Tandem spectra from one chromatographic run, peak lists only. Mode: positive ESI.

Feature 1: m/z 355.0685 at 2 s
ions = {135.121: 1189, 149.093: 1359, 153.124: 1104, 189.121: 1401, 190.173: 1359, 196.970: 1104, 215.133: 1210, 227.217: 1146, 252.983: 1635, 266.999: 4160, 267.991: 1614, 269.016: 1401, 270.008: 1381, 285.011: 5752, 287.008: 1125, 293.278: 1274, 303.109: 1232, 311.314: 1381, 330.327: 2272, 338.749: 1381, 340.771: 1401, 355.068: 10000}

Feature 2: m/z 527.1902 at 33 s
ions = {111.043: 1267, 136.062: 1691, 166.083: 1151, 176.050: 1315, 203.077: 2465, 221.090: 1315, 244.941: 1127, 258.048: 1104, 263.047: 1549, 267.024: 1948, 267.077: 10000, 268.072: 1409, 269.082: 1174, 282.864: 1080, 282.981: 1267, 363.073: 1104, 403.933: 1197, 406.069: 1197, 449.720: 1197, 460.913: 1057, 485.862: 1151, 525.277: 1315}

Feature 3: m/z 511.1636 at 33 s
ions = {156.078: 900, 203.075: 2384, 209.088: 930, 210.073: 1049, 211.010: 795, 249.086: 930, 253.091: 795, 255.116: 809, 260.965: 1005, 267.076: 10000, 268.080: 1289, 269.081: 840, 282.934: 720, 283.034: 720, 313.039: 945, 317.026: 884, 318.046: 870, 329.037: 704, 339.980: 779, 364.043: 1005, 367.027: 975, 400.457: 1019}

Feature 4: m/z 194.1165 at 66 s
ions = {96.995: 2688, 107.051: 2849, 109.093: 3010, 109.865: 3171, 112.972: 3440, 116.964: 4087, 124.112: 5322, 126.078: 2742, 135.043: 7471, 136.939: 2957, 138.958: 2957, 148.991: 2795, 154.072: 8550, 155.064: 3064, 162.075: 3225, 164.980: 6504, 166.988: 3118, 169.130: 10000, 174.072: 3601, 178.982: 3010, 180.101: 2849, 194.117: 5161}

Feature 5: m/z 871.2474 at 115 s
ions = {107.023: 795, 315.034: 701, 323.043: 714, 330.893: 728, 342.860: 755, 349.019: 1537, 350.030: 836, 351.020: 10000, 352.020: 2520, 353.016: 2048, 354.017: 1159, 369.037: 768, 370.883: 795, 428.190: 889, 438.031: 728, 480.257: 755, 483.145: 714, 532.977: 714, 609.131: 1254, 611.137: 2573, 612.144: 1401, 613.142: 889}

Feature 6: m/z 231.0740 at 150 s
ions = {85.873: 715, 97.077: 681, 113.978: 646, 125.069: 1246, 141.931: 692, 149.081: 773, 153.068: 600, 153.103: 634, 154.098: 611, 164.088: 600, 173.116: 796, 174.072: 611, 181.052: 600, 181.097: 10000, 182.098: 2041, 183.023: 773, 184.123: 1015, 198.018: 853, 207.949: 611, 211.097: 600, 211.986: 831, 226.080: 600}

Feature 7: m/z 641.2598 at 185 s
ions = {211.149: 5391, 219.962: 4375, 221.051: 4375, 240.060: 4922, 260.019: 3672, 262.078: 5703, 297.066: 5625, 301.084: 8906, 302.086: 7344, 313.053: 3984, 361.374: 4375, 385.115: 7812, 404.143: 5859, 429.117: 5000, 429.211: 3594, 431.049: 4453, 431.125: 10000, 431.171: 4922, 432.120: 3750, 442.168: 5703, 539.269: 3594, 607.129: 5234}

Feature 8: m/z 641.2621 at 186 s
ions = {77.016: 2205, 164.917: 2126, 187.996: 2598, 193.031: 2678, 211.137: 2205, 212.149: 2086, 215.060: 2244, 222.861: 2598, 239.005: 2244, 265.027: 2047, 283.069: 3071, 301.081: 3347, 301.109: 2520, 365.110: 2401, 385.078: 2166, 385.119: 3386, 403.137: 4172, 410.041: 2441, 431.128: 10000, 433.107: 2047, 471.178: 2401, 472.245: 2205}

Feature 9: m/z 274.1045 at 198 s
ions = {93.048: 833, 145.062: 833, 151.073: 848, 157.098: 1121, 164.981: 977, 165.017: 718, 166.086: 733, 170.057: 991, 172.090: 776, 188.089: 704, 211.140: 819, 212.148: 1164, 219.038: 733, 223.182: 675, 233.126: 10000, 234.126: 2141, 244.034: 675, 251.138: 3850, 252.144: 1279, 255.106: 733, 260.086: 934, 272.300: 1049}

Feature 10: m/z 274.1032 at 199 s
ions = {103.058: 513, 111.039: 623, 114.095: 781, 124.084: 635, 125.072: 854, 142.068: 757, 147.160: 684, 148.986: 635, 158.057: 830, 166.080: 732, 173.090: 574, 183.141: 610, 198.959: 867, 211.144: 1477, 212.145: 2515, 231.115: 513, 233.125: 10000, 234.126: 1147, 251.133: 867, 251.169: 586, 253.075: 635, 257.123: 671}

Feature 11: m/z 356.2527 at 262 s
ions = {98.101: 1410, 132.097: 1304, 135.121: 1603, 154.156: 3418, 155.162: 2073, 197.124: 1196, 197.165: 2201, 205.118: 1154, 211.184: 2115, 223.743: 1196, 225.061: 1324, 239.176: 3313, 240.183: 1495, 242.970: 1389, 243.167: 10000, 244.172: 2158, 261.956: 1816, 267.109: 1196, 275.999: 1410, 319.107: 1624, 340.171: 1432, 356.254: 6006}

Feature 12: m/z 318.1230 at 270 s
ions = {116.068: 1250, 128.057: 1451, 136.070: 1210, 144.083: 1089, 146.996: 1109, 154.066: 1069, 155.114: 1331, 173.127: 1069, 182.084: 1553, 187.085: 1371, 203.105: 1109, 228.064: 1392, 228.972: 1129, 230.110: 1331, 236.165: 1290, 237.793: 1129, 272.070: 1190, 274.128: 2581, 287.979: 1129, 298.226: 1250, 300.179: 1069, 318.121: 10000}

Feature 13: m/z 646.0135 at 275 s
ions = {113.987: 709, 154.024: 946, 164.925: 861, 242.119: 861, 258.301: 878, 262.893: 726, 275.135: 811, 338.176: 1182, 370.049: 1064, 371.991: 811, 395.900: 676, 413.251: 794, 424.902: 693, 434.151: 1014, 465.290: 946, 484.501: 726, 492.947: 845, 556.203: 946, 589.106: 1081, 611.113: 676, 644.009: 10000, 646.008: 1453}

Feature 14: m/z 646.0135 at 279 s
ions = {184.154: 1046, 214.810: 1180, 216.129: 944, 225.152: 843, 249.154: 793, 294.032: 1349, 296.871: 809, 306.153: 1028, 326.181: 1163, 344.799: 1130, 345.146: 961, 381.044: 793, 387.066: 944, 403.251: 1163, 408.312: 894, 408.883: 928, 425.484: 877, 538.047: 894, 550.834: 911, 556.963: 1198, 644.010: 10000, 644.175: 911}

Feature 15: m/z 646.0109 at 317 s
ions = {184.152: 738, 284.160: 832, 302.204: 691, 326.073: 1021, 327.090: 1005, 357.151: 769, 367.012: 691, 376.737: 942, 377.042: 801, 385.226: 722, 386.175: 738, 418.154: 848, 435.180: 738, 458.893: 801, 488.570: 769, 495.457: 691, 548.956: 722, 551.231: 722, 610.136: 895, 644.014: 10000, 644.080: 785, 646.017: 1334}

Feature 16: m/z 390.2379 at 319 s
ions = {92.054: 1461, 97.056: 1708, 120.079: 2698, 128.062: 1505, 132.080: 6338, 135.868: 1798, 148.986: 1528, 152.057: 1438, 159.106: 2180, 171.119: 1663, 184.074: 5571, 188.143: 6313, 189.147: 3640, 215.148: 1416, 231.143: 2224, 247.931: 1461, 273.160: 2135, 277.157: 5864, 278.156: 2224, 367.099: 1349, 388.180: 2561, 390.237: 10000}

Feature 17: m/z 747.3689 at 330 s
ions = {136.074: 1405, 211.141: 1281, 233.127: 10000, 234.130: 3457, 261.123: 1804, 262.121: 1047, 279.130: 1846, 354.182: 978, 372.195: 992, 376.185: 5386, 376.247: 937, 377.184: 1929, 434.126: 1033, 466.127: 1033, 469.238: 1488, 604.319: 1281, 605.313: 1047, 606.313: 881, 632.303: 3774, 633.302: 2783, 634.323: 937, 747.369: 2754}

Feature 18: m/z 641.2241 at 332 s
ions = {130.076: 9517, 154.990: 5903, 198.057: 5181, 229.149: 7832, 249.122: 7471, 261.229: 7710, 263.131: 8794, 272.028: 5303, 283.088: 4578, 305.114: 6387, 330.257: 7109, 413.102: 7227, 417.908: 6265, 440.916: 6865, 477.096: 4578, 487.464: 5059, 498.165: 5420, 505.195: 10000, 514.265: 5781, 537.494: 5903, 572.271: 4578, 579.379: 6265}

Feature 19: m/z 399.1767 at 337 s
ions = {109.093: 1169, 115.956: 1241, 153.145: 1552, 159.957: 1384, 173.109: 1265, 175.052: 1552, 181.033: 1360, 195.058: 1622, 210.125: 1456, 233.982: 1527, 263.199: 1193, 272.172: 1193, 292.997: 1504, 293.071: 1289, 306.810: 1671, 308.976: 1862, 331.002: 1241, 363.242: 1241, 376.997: 1552, 383.344: 1265, 387.305: 1337, 399.178: 10000}

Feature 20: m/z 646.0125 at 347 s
ions = {107.087: 1059, 138.065: 862, 139.000: 969, 140.067: 1024, 141.986: 934, 151.012: 1077, 207.113: 1113, 213.141: 916, 249.125: 952, 311.094: 934, 348.916: 880, 362.975: 1041, 382.151: 790, 387.125: 1203, 434.967: 790, 527.143: 1024, 567.342: 1131, 602.130: 952, 618.937: 988, 621.858: 934, 644.009: 10000, 644.164: 916}

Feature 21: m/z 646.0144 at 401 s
ions = {244.121: 823, 256.114: 681, 256.875: 1050, 273.108: 681, 273.762: 667, 299.205: 723, 333.179: 964, 336.938: 695, 337.040: 723, 337.175: 894, 341.232: 667, 347.132: 737, 368.194: 709, 416.097: 695, 484.493: 737, 496.029: 695, 500.955: 1320, 533.419: 922, 548.961: 809, 620.164: 737, 622.235: 908, 644.009: 10000}

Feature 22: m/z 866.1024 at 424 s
ions = {177.009: 788, 211.065: 756, 222.876: 1051, 245.079: 10000, 246.079: 3760, 249.150: 969, 283.098: 887, 317.136: 771, 366.426: 854, 430.171: 887, 503.137: 788, 634.783: 821, 644.020: 1149, 650.409: 804, 680.160: 788, 697.119: 870, 715.110: 804, 736.029: 936, 770.342: 903, 805.238: 771, 826.976: 1100, 830.249: 870}

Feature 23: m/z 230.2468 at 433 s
ions = {120.912: 789, 128.064: 774, 143.994: 625, 144.960: 774, 145.947: 595, 148.088: 863, 153.125: 833, 172.915: 565, 175.144: 729, 186.088: 833, 188.925: 878, 201.962: 357, 204.956: 625, 212.230: 848, 212.266: 446, 228.274: 595, 230.247: 10000}

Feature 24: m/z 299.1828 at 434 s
ions = {114.099: 950, 136.061: 599, 186.056: 994, 203.873: 614, 210.996: 804, 211.057: 555, 223.173: 687, 237.070: 877, 239.232: 921, 245.247: 775, 251.957: 599, 253.924: 629, 257.034: 599, 257.244: 950, 265.024: 599, 265.125: 512, 273.338: 717, 275.257: 614, 276.257: 512, 279.053: 643, 297.087: 541, 299.181: 10000}

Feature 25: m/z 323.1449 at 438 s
ions = {115.070: 942, 124.120: 1263, 149.025: 985, 163.003: 964, 165.088: 921, 169.048: 1735, 174.049: 1456, 185.029: 1371, 191.053: 1306, 226.138: 771, 234.101: 900, 236.889: 750, 246.993: 835, 263.877: 878, 281.129: 1028, 285.273: 1071, 305.176: 771, 305.263: 1028, 306.128: 1221, 309.214: 856, 319.925: 900, 323.146: 10000}

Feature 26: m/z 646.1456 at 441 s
ions = {131.974: 1299, 166.055: 1185, 170.023: 1481, 218.914: 1389, 283.105: 1139, 333.175: 1252, 371.221: 1321, 373.241: 1116, 404.985: 1139, 417.055: 1572, 418.164: 1594, 429.784: 1252, 469.028: 1185, 538.453: 1139, 560.167: 1116, 581.275: 1230, 589.166: 1754, 601.013: 1116, 612.262: 1185, 613.356: 1252, 644.009: 10000, 644.476: 1412}

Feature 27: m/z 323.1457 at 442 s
ions = {73.063: 812, 74.896: 1346, 115.035: 1307, 196.031: 574, 197.126: 1129, 200.800: 594, 220.804: 832, 229.073: 1188, 237.143: 772, 238.944: 1346, 242.992: 1346, 250.250: 1030, 250.993: 1188, 251.122: 753, 261.843: 851, 265.079: 832, 280.143: 732, 284.300: 1208, 301.748: 1228, 321.142: 832, 321.266: 891, 323.147: 10000}

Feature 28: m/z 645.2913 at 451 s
ions = {172.119: 2834, 193.109: 2946, 290.040: 2388, 304.118: 2425, 372.129: 2834, 374.145: 2052, 409.156: 2500, 423.277: 2685, 435.365: 2201, 462.203: 2610, 492.303: 2648, 494.225: 3730, 526.207: 2201, 527.142: 2239, 543.636: 2648, 570.238: 2425, 581.236: 10000, 582.239: 7532, 612.249: 2089, 613.257: 2760, 614.255: 3170, 643.310: 2463}

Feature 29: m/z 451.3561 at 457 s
ions = {85.958: 1323, 120.046: 1471, 123.110: 1323, 159.050: 1387, 183.077: 1218, 187.075: 1471, 188.073: 1302, 189.078: 1533, 208.088: 1050, 212.077: 1218, 212.103: 1177, 227.111: 1449, 230.251: 1282, 239.161: 2206, 240.159: 1177, 250.174: 1030, 337.109: 1155, 359.089: 1155, 368.213: 1030, 398.233: 1050, 433.345: 1135, 451.360: 10000}

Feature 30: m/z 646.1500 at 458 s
ions = {131.010: 1521, 203.105: 1156, 302.940: 1481, 319.036: 1156, 344.168: 1156, 367.801: 1014, 393.976: 1096, 409.180: 1055, 430.229: 1055, 435.988: 1035, 444.165: 1460, 454.188: 1116, 508.211: 1096, 552.296: 1055, 573.475: 1197, 587.163: 1136, 588.395: 1116, 617.044: 1156, 642.016: 1096, 644.007: 10000, 644.269: 1136, 646.142: 1907}

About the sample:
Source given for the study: mixed oral bacterial isolates
MS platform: maXis
Preparation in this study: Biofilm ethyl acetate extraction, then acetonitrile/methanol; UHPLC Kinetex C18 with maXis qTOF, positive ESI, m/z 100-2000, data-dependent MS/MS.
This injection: medium: SHI medium with sucrose; material: biofilm extract
Study: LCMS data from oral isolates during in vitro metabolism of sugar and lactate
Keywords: oral bacteria
Repository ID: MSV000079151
